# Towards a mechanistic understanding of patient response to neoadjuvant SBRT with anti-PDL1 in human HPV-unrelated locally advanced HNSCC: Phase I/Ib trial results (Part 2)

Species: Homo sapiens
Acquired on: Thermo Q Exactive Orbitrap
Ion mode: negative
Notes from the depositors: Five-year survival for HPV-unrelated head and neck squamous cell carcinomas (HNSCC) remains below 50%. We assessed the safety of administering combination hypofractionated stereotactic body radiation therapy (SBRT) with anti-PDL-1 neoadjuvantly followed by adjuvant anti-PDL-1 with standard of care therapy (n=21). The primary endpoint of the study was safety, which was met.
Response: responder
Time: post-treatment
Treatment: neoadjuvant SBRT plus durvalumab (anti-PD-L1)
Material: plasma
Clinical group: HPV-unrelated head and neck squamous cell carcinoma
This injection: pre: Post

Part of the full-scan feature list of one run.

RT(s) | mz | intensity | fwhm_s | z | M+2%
4 | 131.011 | 4.2e3 | 4 | - | -
4 | 137.071 | 3.9e3 | 4 | - | -
4 | 172.105 | 4.8e3 | 14 | - | -
4 | 150.953 | 3.6e3 | 4 | - | -
4 | 92.013 | 3.5e3 | 6 | - | -
5 | 142.995 | 5.1e3 | 6 | - | -
5 | 158.089 | 4.1e3 | 11 | - | -
5 | 201.077 | 3.6e3 | 5 | - | -
5 | 239.077 | 5.1e3 | 4 | - | -
5 | 188.010 | 4.2e3 | 6 | - | -
6 | 131.035 | 1.4e4 | 4 | - | -
6 | 219.175 | 4.0e3 | 3 | - | -
7 | 200.880 | 3.4e3 | 3 | - | -
8 | 138.928 | 7.0e3 | 30 | - | -
8 | 150.953 | 6.3e3 | 4 | - | -
8 | 203.056 | 4.6e3 | 12 | - | -
9 | 131.035 | 1.2e4 | 4 | - | -
9 | 140.009 | 3.9e3 | 5 | - | -
9 | 180.939 | 7.3e3 | 25 | - | -
9 | 206.980 | 5.3e3 | 11 | - | -
9 | 318.929 | 5.1e3 | 4 | - | -
9 | 129.018 | 4.7e3 | 4 | - | -
9 | 163.025 | 4.4e3 | 4 | - | -
9 | 174.066 | 3.7e3 | 5 | - | -
10 | 199.804 | 1.1e4 | 11 | - | -
10 | 204.966 | 5.6e3 | 7 | - | -
10 | 190.975 | 5.1e3 | 6 | - | -
10 | 118.028 | 4.4e3 | 5 | - | -
10 | 162.019 | 3.7e3 | 7 | - | -
12 | 131.035 | 1.2e4 | 8 | - | -
12 | 235.962 | 4.3e3 | 4 | - | -
12 | 162.055 | 4.3e3 | 3 | - | -
12 | 159.939 | 3.8e3 | 7 | - | -
12 | 93.019 | 3.6e3 | 4 | - | -
13 | 174.969 | 4.8e3 | 9 | - | -
13 | 124.058 | 4.2e3 | 8 | - | -
13 | 232.921 | 4.2e3 | 4 | - | -
15 | 239.077 | 5.1e3 | 5 | - | -
15 | 180.972 | 4.4e3 | 8 | - | -
16 | 197.807 | 2.5e4 | 11 | - | -
16 | 195.810 | 1.7e4 | 5 | - | -
16 | 255.822 | 5.4e3 | 6 | - | -
16 | 129.988 | 5.2e3 | 20 | - | -
16 | 173.056 | 4.5e3 | 13 | - | -
16 | 117.044 | 5.9e3 | 20 | - | -
16 | 134.023 | 4.4e3 | 13 | - | -
17 | 146.937 | 8.4e3 | 23 | - | -
17 | 203.022 | 8.1e3 | 18 | - | -
17 | 129.018 | 5.9e3 | 5 | - | -
17 | 126.038 | 5.7e3 | 21 | - | -
17 | 201.076 | 5.0e3 | 5 | - | -
17 | 207.967 | 4.6e3 | 19 | - | -
17 | 171.001 | 4.1e3 | 4 | - | -
17 | 93.044 | 4.0e3 | 6 | - | -
17 | 174.066 | 4.0e3 | 7 | - | -
17 | 220.995 | 3.4e3 | 3 | - | -
17 | 137.071 | 4.2e3 | 4 | - | -
17 | 114.042 | 3.9e3 | 13 | - | -
18 | 134.071 | 5.4e3 | 25 | - | -
18 | 147.963 | 5.1e3 | 25 | - | -
18 | 180.077 | 5.0e3 | 4 | - | -
18 | 154.013 | 4.7e3 | 8 | - | -
18 | 115.002 | 7.5e3 | 7 | - | -
19 | 172.993 | 1.3e5 | 19 | - | -
19 | 158.977 | 1.2e5 | 18 | 1 | -
19 | 187.009 | 8.3e4 | 20 | - | -
19 | 201.025 | 5.4e4 | 20 | 1 | -
19 | 144.998 | 2.7e4 | 19 | 1 | 18
19 | 208.960 | 2.1e4 | 19 | - | -
19 | 189.006 | 1.4e4 | 19 | - | -
19 | 187.097 | 1.3e4 | 22 | - | -
19 | 102.987 | 1.2e4 | 18 | - | -
19 | 176.969 | 8.7e3 | 19 | - | -
19 | 222.976 | 7.2e3 | 19 | - | -
19 | 318.929 | 7.0e3 | 17 | - | -
19 | 116.070 | 6.8e3 | 9 | - | -
19 | 140.001 | 6.7e3 | 10 | - | -
19 | 204.966 | 6.3e3 | 17 | - | -
19 | 240.981 | 5.5e3 | 4 | - | -
19 | 158.089 | 5.2e3 | 5 | - | -
19 | 142.995 | 5.0e3 | 7 | - | -
19 | 167.070 | 4.7e3 | 7 | - | -
19 | 377.005 | 4.6e3 | 2 | - | -
19 | 153.091 | 4.2e3 | 5 | - | -
19 | 120.953 | 3.9e3 | 4 | - | -
19 | 142.061 | 3.9e3 | 7 | - | -
20 | 131.035 | 1.3e4 | 2 | - | -
20 | 121.941 | 8.3e3 | 16 | - | -
20 | 133.014 | 4.5e3 | 5 | - | -
20 | 111.038 | 4.3e3 | 9 | - | -
20 | 162.055 | 4.7e3 | 6 | - | -
21 | 257.925 | 6.1e3 | 18 | - | -
21 | 197.903 | 7.0e3 | 11 | - | -
21 | 207.945 | 5.4e3 | 4 | - | -
22 | 102.001 | 4.9e3 | 11 | - | -
22 | 131.035 | 1.5e4 | 10 | - | -
22 | 188.009 | 8.8e3 | 20 | - | -
23 | 164.926 | 4.0e4 | 26 | 1 | -
23 | 130.982 | 3.6e4 | 21 | - | -
23 | 149.936 | 4.8e4 | 19 | - | -
23 | 175.958 | 1.7e4 | 19 | - | -
23 | 148.948 | 9.2e3 | 17 | - | -
23 | 119.961 | 6.1e3 | 20 | - | -
23 | 255.822 | 5.6e3 | 7 | - | -
23 | 190.975 | 5.5e3 | 17 | - | -
23 | 167.833 | 5.3e3 | 12 | - | -
23 | 153.041 | 4.5e3 | 4 | - | -
23 | 180.972 | 4.5e3 | 5 | - | -
23 | 93.946 | 4.4e3 | 6 | - | -
24 | 143.035 | 4.7e3 | 12 | - | -
24 | 153.091 | 4.4e3 | 7 | - | -
25 | 123.008 | 4.8e3 | 9 | - | -
25 | 171.076 | 4.5e3 | 9 | - | -
25 | 154.086 | 4.1e3 | 9 | - | -
25 | 242.943 | 1.5e4 | 27 | - | -
25 | 106.016 | 5.4e3 | 18 | - | -
25 | 163.025 | 4.2e3 | 7 | - | -
26 | 193.926 | 3.1e4 | 18 | - | -
26 | 243.909 | 1.5e4 | 17 | - | -
26 | 176.949 | 1.2e4 | 19 | - | -
26 | 148.918 | 9.9e3 | 17 | - | -
26 | 176.959 | 7.5e3 | 26 | - | -
26 | 147.055 | 5.4e3 | 3 | - | -
26 | 83.049 | 5.3e3 | 6 | - | -
26 | 148.039 | 5.1e3 | 26 | - | -
26 | 135.956 | 5.1e3 | 9 | - | -
26 | 196.943 | 4.8e3 | 4 | - | -
26 | 140.001 | 4.8e3 | 8 | - | -
26 | 144.065 | 4.7e3 | 7 | - | -
26 | 235.973 | 6.1e4 | 20 | - | -
26 | 234.975 | 5.8e4 | 18 | - | -
26 | 177.967 | 5.7e4 | 18 | - | -
26 | 207.941 | 3.0e4 | 18 | - | -
26 | 146.922 | 3.0e4 | 16 | - | -
26 | 165.836 | 1.7e4 | 12 | - | -
26 | 256.959 | 1.4e4 | 18 | - | -
26 | 166.923 | 1.3e4 | 26 | - | -
26 | 173.994 | 1.2e4 | 19 | - | -
26 | 208.939 | 1.1e4 | 17 | - | -
26 | 218.959 | 8.2e3 | 23 | - | -
26 | 270.975 | 7.8e3 | 17 | - | -
26 | 128.958 | 6.1e3 | 6 | - | -
26 | 173.117 | 5.8e3 | 12 | - | -
26 | 196.905 | 5.8e3 | 15 | - | -
26 | 153.913 | 5.4e3 | 9 | - | -
26 | 257.819 | 5.1e3 | 3 | - | -
26 | 121.014 | 4.8e3 | 10 | - | -
26 | 106.003 | 4.8e3 | 10 | - | -
26 | 155.960 | 4.8e3 | 9 | - | -
26 | 144.044 | 4.0e3 | 4 | - | -
27 | 190.928 | 9.4e3 | 23 | - | -
27 | 140.070 | 6.4e3 | 29 | - | -
27 | 151.951 | 6.3e3 | 19 | - | -
27 | 206.980 | 5.4e3 | 16 | - | -
27 | 139.075 | 4.6e3 | 9 | - | -
27 | 153.055 | 4.5e3 | 11 | - | -
27 | 239.077 | 4.4e3 | 5 | - | -
27 | 213.149 | 5.0e3 | 7 | - | -
27 | 147.019 | 4.3e3 | 14 | - | -
28 | 191.946 | 5.7e3 | 19 | - | -
28 | 138.889 | 4.9e3 | 7 | - | -
28 | 154.050 | 4.6e3 | 14 | - | -
28 | 111.038 | 4.1e3 | 3 | - | -
28 | 138.055 | 3.8e3 | 3 | - | -
29 | 153.923 | 5.4e3 | 12 | - | -
29 | 169.122 | 4.6e3 | 8 | - | -
29 | 142.040 | 5.3e3 | 8 | - | -
29 | 235.979 | 4.7e3 | 3 | - | -
29 | 199.097 | 4.6e3 | 4 | - | -
30 | 174.969 | 5.9e3 | 11 | - | -
30 | 139.907 | 4.5e3 | 6 | - | -
30 | 207.105 | 4.4e3 | 6 | - | -
30 | 167.056 | 3.9e3 | 4 | - | -
30 | 236.971 | 2.7e4 | 16 | - | -
30 | 194.923 | 9.4e3 | 15 | - | -
30 | 158.045 | 4.2e3 | 4 | - | -
31 | 163.951 | 3.6e4 | 20 | - | -
31 | 220.960 | 3.3e4 | 17 | - | -
31 | 163.839 | 1.8e4 | 17 | - | -
31 | 147.920 | 9.8e3 | 19 | - | -
31 | 232.975 | 9.7e3 | 23 | - | -
31 | 90.922 | 7.5e3 | 16 | - | -
31 | 159.939 | 4.6e3 | 4 | - | -
31 | 150.953 | 4.0e3 | 5 | - | -
32 | 463.921 | 7.9e4 | 3 | - | -
32 | 460.924 | 2.0e4 | 2 | - | -
33 | 294.993 | 1.4e5 | 1 | - | -
33 | 461.946 | 6.1e4 | 2 | - | -
33 | 162.933 | 3.1e4 | 1 | - | -
33 | 131.035 | 2.0e4 | 2 | - | -
33 | 879.938 | 1.6e5 | 2 | 1 | -
33 | 252.946 | 8.9e4 | 2 | - | -
33 | 90.932 | 6.6e4 | 2 | - | -
33 | 145.941 | 6.5e4 | 3 | - | -
34 | 124.014 | 1.9e5 | 2 | - | -
34 | 90.008 | 1.6e5 | 2 | - | -
34 | 99.990 | 1.4e5 | 1 | - | -
34 | 66.008 | 1.1e5 | 1 | - | -
34 | 189.931 | 1.0e5 | 2 | - | -
34 | 97.003 | 1.0e5 | 2 | - | -
34 | 94.003 | 9.8e4 | 1 | - | -
34 | 652.974 | 9.1e4 | 2 | - | -
34 | 310.954 | 7.6e4 | 2 | - | -
34 | 304.960 | 7.4e4 | 2 | - | -
34 | 447.958 | 1.3e5 | 2 | - | -
35 | 303.952 | 1.4e5 | 2 | - | -
35 | 160.938 | 1.1e5 | 3 | - | -
36 | 158.959 | 1.4e5 | 5 | - | -
36 | 130.964 | 1.6e5 | 3 | - | -
36 | 71.012 | 9.1e4 | 3 | - | -
36 | 159.956 | 1.9e5 | 2 | - | -
37 | 175.952 | 2.0e5 | 5 | - | -
37 | 122.035 | 1.8e5 | 4 | - | -
38 | 136.050 | 1.8e5 | 3 | - | -
38 | 125.034 | 1.4e5 | 3 | - | -
38 | 152.045 | 1.0e5 | 2 | - | -
38 | 360.930 | 1.9e5 | 2 | - | -
39 | 187.876 | 1.7e5 | 1 | - | -
39 | 84.008 | 1.5e5 | 3 | - | -
39 | 96.008 | 1.1e5 | 3 | - | -
39 | 230.900 | 2.0e5 | 1 | - | -
39 | 205.017 | 2.0e5 | 1 | - | -
39 | 320.934 | 1.9e5 | 2 | - | -
39 | 111.019 | 1.2e5 | 3 | - | -
39 | 499.039 | 2.1e5 | 1 | - | -
39 | 131.045 | 2.0e5 | 2 | - | -
39 | 186.956 | 2.0e5 | 2 | - | -
39 | 282.958 | 1.7e5 | 2 | - | -
39 | 402.938 | 1.7e5 | 1 | - | -
39 | 307.002 | 1.5e5 | 1 | - | -
39 | 528.984 | 1.4e5 | 1 | - | -
39 | 418.951 | 1.3e5 | 1 | - | -
39 | 116.034 | 1.3e5 | 1 | - | -
39 | 364.961 | 1.2e5 | 1 | - | -
39 | 446.964 | 7.7e4 | 1 | - | -
40 | 142.011 | 2.1e5 | 2 | - | -
40 | 676.979 | 2.0e5 | 1 | - | -
40 | 309.068 | 1.9e5 | 2 | - | -
40 | 235.008 | 1.9e5 | 1 | - | -
40 | 316.986 | 1.7e5 | 2 | - | -
40 | 480.992 | 1.7e5 | 2 | - | -
40 | 320.034 | 1.6e5 | 2 | - | -
40 | 484.941 | 1.6e5 | 1 | - | -
40 | 514.969 | 1.5e5 | 1 | - | -
40 | 325.125 | 1.4e5 | 1 | - | -
40 | 238.030 | 1.4e5 | 1 | - | -
40 | 99.007 | 1.3e5 | 3 | - | -
40 | 252.046 | 1.1e5 | 1 | - | -
40 | 334.050 | 1.1e5 | 3 | - | -
40 | 416.052 | 8.6e4 | 3 | - | -
40 | 99.044 | 6.6e4 | 3 | - | -
40 | 102.055 | 1.8e5 | 1 | - | -
40 | 393.065 | 1.7e5 | 1 | - | -
40 | 120.011 | 1.5e5 | 2 | - | -
40 | 73.028 | 1.5e5 | 1 | - | -
40 | 389.031 | 9.7e4 | 5 | - | -
41 | 147.065 | 1.6e5 | 1 | - | -
41 | 146.081 | 1.5e5 | 2 | - | -
41 | 168.077 | 8.8e4 | 2 | - | -
41 | 183.027 | 7.9e4 | 2 | - | -
41 | 219.033 | 2.0e5 | 2 | - | -
41 | 195.051 | 1.9e5 | 1 | - | -
41 | 108.020 | 1.9e5 | 1 | - | -
41 | 266.062 | 1.9e5 | 2 | - | -
41 | 294.093 | 1.7e5 | 1 | - | -
41 | 517.089 | 1.7e5 | 1 | - | -
41 | 531.105 | 1.6e5 | 2 | - | -
41 | 230.046 | 1.6e5 | 1 | - | -
41 | 430.068 | 1.5e5 | 1 | - | -
41 | 139.038 | 1.5e5 | 2 | - | -
41 | 348.065 | 1.5e5 | 2 | - | -
41 | 852.721 | 1.5e5 | 1 | - | -
41 | 175.097 | 1.4e5 | 1 | - | -
41 | 157.086 | 1.1e5 | 2 | - | -
41 | 526.087 | 8.6e4 | 1 | - | -
41 | 232.059 | 1.8e5 | 2 | - | -
41 | 100.932 | 1.4e5 | 3 | - | -
41 | 191.107 | 1.2e5 | 1 | - | -
41 | 934.725 | 1.2e5 | 1 | - | -
41 | 503.073 | 1.0e5 | 1 | - | -
41 | 599.092 | 9.1e4 | 1 | - | -
41 | 173.103 | 5.5e4 | 14 | - | -
41 | 784.029 | 4.2e4 | 4 | - | -
42 | 130.943 | 1.2e5 | 3 | - | -
42 | 171.001 | 4.6e4 | 8 | - | -
42 | 525.006 | 5.0e4 | 3 | - | -
42 | 552.991 | 1.9e5 | 4 | - | -
42 | 485.003 | 1.6e5 | 4 | - | -
42 | 552.036 | 1.5e5 | 4 | 1 | -
42 | 567.006 | 1.3e5 | 4 | - | -
42 | 307.027 | 9.7e4 | 5 | - | -
42 | 716.996 | 9.5e4 | 3 | - | -
42 | 85.039 | 7.3e4 | 6 | - | -
42 | 797.041 | 6.7e4 | 3 | - | -
42 | 238.994 | 4.9e4 | 2 | - | -
42 | 377.091 | 3.8e4 | 3 | - | -
42 | 826.968 | 3.7e4 | 2 | - | -
42 | 140.969 | 3.3e4 | 2 | - | -
42 | 794.989 | 3.1e4 | 2 | - | -
42 | 879.043 | 3.0e4 | 2 | - | -
42 | 780.973 | 3.0e4 | 3 | - | -
42 | 200.972 | 2.9e4 | 3 | - | -
43 | 538.975 | 1.9e5 | 4 | - | -
43 | 783.026 | 1.8e5 | 3 | - | -
43 | 320.997 | 1.8e5 | 5 | - | -
43 | 620.978 | 1.3e5 | 4 | - | -
43 | 634.994 | 1.2e5 | 4 | - | -
43 | 649.009 | 9.4e4 | 4 | - | -
43 | 702.981 | 8.7e4 | 4 | - | -
43 | 865.028 | 8.2e4 | 5 | - | -
43 | 662.963 | 7.4e4 | 3 | - | -
43 | 648.947 | 5.8e4 | 4 | - | -
43 | 484.941 | 5.6e4 | 5 | - | -
43 | 933.015 | 5.3e4 | 3 | - | -
43 | 784.983 | 5.0e4 | 4 | - | -
43 | 744.966 | 4.8e4 | 3 | - | -
43 | 307.958 | 4.4e4 | 17 | - | -
43 | 114.988 | 4.3e4 | 7 | - | -
43 | 644.998 | 4.0e4 | 2 | - | -
43 | 500.953 | 3.3e4 | 3 | - | -
43 | 306.981 | 1.7e5 | 5 | - | -
43 | 374.968 | 1.6e5 | 5 | - | -
43 | 740.980 | 1.6e5 | 4 | 1 | -
43 | 213.085 | 1.5e5 | 6 | - | -
43 | 456.972 | 1.3e5 | 6 | - | -
43 | 836.998 | 1.2e5 | 3 | 1 | -
43 | 851.013 | 1.2e5 | 3 | - | -
43 | 644.960 | 1.1e5 | 5 | - | -
43 | 142.974 | 1.0e5 | 8 | - | -
43 | 606.962 | 9.6e4 | 4 | - | -
43 | 688.965 | 9.2e4 | 4 | - | -
43 | 227.101 | 8.3e4 | 5 | - | -
43 | 442.956 | 7.1e4 | 5 | - | -
43 | 726.963 | 6.5e4 | 5 | - | -
43 | 919.000 | 6.3e4 | 3 | - | -
43 | 566.944 | 6.1e4 | 2 | - | -
43 | 360.953 | 5.8e4 | 5 | - | -
43 | 402.938 | 5.7e4 | 3 | - | -
43 | 562.994 | 5.4e4 | 5 | - | -
43 | 904.985 | 5.3e4 | 3 | - | -
43 | 510.943 | 4.5e4 | 4 | - | -
43 | 798.999 | 4.0e4 | 3 | - | -
43 | 890.969 | 4.0e4 | 3 | - | -
43 | 852.969 | 3.8e4 | 3 | - | -
43 | 698.970 | 3.6e4 | 2 | - | -
43 | 121.039 | 3.5e4 | 5 | - | -
43 | 947.031 | 3.4e4 | 2 | - | -
43 | 224.978 | 3.4e4 | 4 | - | -
43 | 616.967 | 3.4e4 | 4 | - | -
43 | 150.066 | 3.2e4 | 7 | - | -
43 | 448.996 | 3.2e4 | 1 | - | -
43 | 202.949 | 3.0e4 | 6 | - | -
43 | 634.931 | 2.8e4 | 3 | - | -
43 | 308.956 | 2.7e4 | 5 | - | -
43 | 350.945 | 2.2e4 | 4 | - | -
43 | 524.959 | 9.5e4 | 5 | - | -
43 | 822.982 | 8.0e4 | 4 | - | -
43 | 292.966 | 7.0e4 | 5 | - | -
43 | 246.939 | 5.3e4 | 27 | - | -
43 | 225.023 | 5.1e4 | 2 | - | -
43 | 592.947 | 5.1e4 | 4 | - | -
43 | 770.968 | 5.0e4 | 3 | - | -
43 | 260.976 | 3.0e4 | 4 | - | -
43 | 285.085 | 3.0e4 | 3 | - | -
43 | 794.950 | 2.9e4 | 2 | - | -
43 | 838.955 | 2.6e4 | 2 | - | -
44 | 712.947 | 4.6e4 | 3 | - | -
44 | 268.942 | 3.1e4 | 7 | - | -
45 | 100.998 | 1.1e5 | 4 | - | -
45 | 445.079 | 1.8e4 | 1 | - | -
45 | 808.967 | 5.2e4 | 4 | - | -
45 | 674.950 | 4.1e4 | 4 | - | -
45 | 756.952 | 2.5e4 | 4 | - | -
45 | 480.954 | 1.4e5 | 5 | - | -
45 | 562.957 | 1.4e5 | 4 | - | -
45 | 630.945 | 6.1e4 | 4 | - | -
45 | 616.929 | 2.5e4 | 2 | - | -
45 | 698.932 | 2.0e4 | 2 | - | -
46 | 87.044 | 1.6e5 | 4 | - | -
46 | 398.951 | 1.3e5 | 3 | - | -
46 | 316.948 | 1.3e5 | 3 | - | -
46 | 320.935 | 6.8e4 | 5 | - | -
46 | 710.969 | 6.4e4 | 3 | - | -
46 | 696.953 | 6.2e4 | 3 | - | -
46 | 466.938 | 5.7e4 | 3 | - | -
46 | 299.006 | 5.6e4 | 3 | - | -
46 | 548.941 | 5.2e4 | 4 | - | -
46 | 764.941 | 5.0e4 | 2 | - | -
46 | 348.976 | 4.6e4 | 7 | - | -
46 | 642.981 | 4.4e4 | 4 | - | -
46 | 778.955 | 4.1e4 | 2 | - | -
46 | 846.944 | 4.0e4 | 3 | - | -
46 | 509.021 | 3.8e4 | 3 | - | -
46 | 366.993 | 3.5e4 | 4 | - | -
46 | 384.935 | 3.4e4 | 2 | - | -
46 | 574.993 | 3.2e4 | 3 | - | -
46 | 792.971 | 3.1e4 | 2 | - | -
46 | 381.009 | 3.0e4 | 4 | - | -
46 | 724.983 | 2.6e4 | 3 | - | -
46 | 269.013 | 2.6e4 | 3 | - | -
